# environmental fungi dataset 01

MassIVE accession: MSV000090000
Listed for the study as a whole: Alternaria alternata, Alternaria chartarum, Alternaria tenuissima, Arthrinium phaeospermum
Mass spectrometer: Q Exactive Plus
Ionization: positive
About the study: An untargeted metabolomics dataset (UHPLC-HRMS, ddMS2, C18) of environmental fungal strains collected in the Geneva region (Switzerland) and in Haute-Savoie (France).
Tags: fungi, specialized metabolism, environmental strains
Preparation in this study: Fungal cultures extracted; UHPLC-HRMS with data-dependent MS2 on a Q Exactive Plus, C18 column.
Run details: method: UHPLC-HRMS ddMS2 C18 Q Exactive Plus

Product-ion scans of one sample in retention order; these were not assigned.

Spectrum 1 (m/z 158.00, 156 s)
60.9872	1
78.9977	16
97.0081	51
102.0917	1
106.9924	27
111.0238	2
121.0077	2
125.0027	100
139.0182	5
148.0182	2
158.0027	2

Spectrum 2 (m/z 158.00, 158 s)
60.9871	2
78.9977	15
97.0081	50
102.0919	1
106.9924	29
111.0236	1
121.0079	2
125.0027	100
139.0183	5
148.0186	2
158.0031	3

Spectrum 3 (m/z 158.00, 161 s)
60.9873	2
78.9978	15
97.0082	50
102.0919	2
106.9924	28
111.0237	2
121.0079	2
125.0028	100
139.0183	5
148.0185	3
158.0030	3

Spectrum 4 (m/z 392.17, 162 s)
57.0708	9
58.0740	1
71.0863	14
72.0895	4
113.1327	3
121.0284	1
122.0314	1
149.0235	79
150.0268	36
167.0339	13
168.0374	7
208.0217	9
233.1149	1
251.1255	3
280.1632	3
346.1621	1
374.1592	8
392.1682	100

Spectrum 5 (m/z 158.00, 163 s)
60.9873	2
78.9978	13
97.0082	48
102.0918	1
106.9925	28
111.0239	2
120.0240	1
121.0081	1
125.0029	100
127.0071	1
130.0084	1
139.0184	5
148.0189	2
158.0030	3

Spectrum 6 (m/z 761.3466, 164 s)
65.9463	1
208.0220	6
233.1155	1
251.1257	2
346.1630	1
374.1580	11
392.1685	100
761.3465	12

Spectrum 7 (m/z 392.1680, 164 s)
57.0707	1
71.0862	2
149.0236	9
150.0270	4
164.0320	2
167.0340	1
182.0428	1
189.1256	1
208.0219	14
232.1302	1
233.1148	3
251.1254	4
302.1727	1
346.1640	2
374.1573	10
392.1681	100

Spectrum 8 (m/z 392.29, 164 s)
57.0707	12
71.0863	19
149.0236	82
150.0268	44
164.0321	16
167.0344	14
168.0374	5
182.0429	14
189.1248	9
208.0218	100
232.1316	13
233.1140	18
251.1252	28
302.1737	12
312.1569	9
330.1667	8
346.1627	18
374.1577	94

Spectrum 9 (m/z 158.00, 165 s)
60.9872	1
78.9978	15
97.0082	49
102.0916	1
106.9925	29
111.0236	2
120.0238	1
121.0083	2
125.0028	100
139.0184	4
148.0187	2
158.0028	3

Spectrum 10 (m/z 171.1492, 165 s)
53.9399	3
55.0552	11
57.0345	1
67.0072	3
69.0706	3
70.9425	1
72.0452	56
78.9980	1
83.0863	14
84.0812	1
88.9531	1
89.0716	56
94.0609	1
97.0082	6
97.1016	1
103.9401	1
107.0857	1
111.0810	1
119.1358	1
120.0237	1
121.9501	1
126.9554	4
128.9506	1
130.0080	1
144.9663	4
147.9658	1
148.0186	5
171.1494	100

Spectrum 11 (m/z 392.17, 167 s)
57.0709	7
65.9472	5
71.0864	10
72.0897	2
89.0604	1
98.1050	1
113.1328	1
121.0288	3
149.0235	57
150.0268	30
164.0320	1
167.0343	8
168.0376	4
182.0429	1
189.1253	1
208.0221	13
232.1315	1
233.1156	3
251.1259	3
264.0361	1
279.1611	1
280.1630	2
282.9437	1
346.1623	2
374.1573	12
392.1682	100

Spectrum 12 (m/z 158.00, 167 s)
60.9875	1
78.9977	14
97.0082	48
102.0919	1
106.9925	27
111.0239	2
121.0080	2
125.0028	100
139.0184	5
148.0185	2
158.0031	3
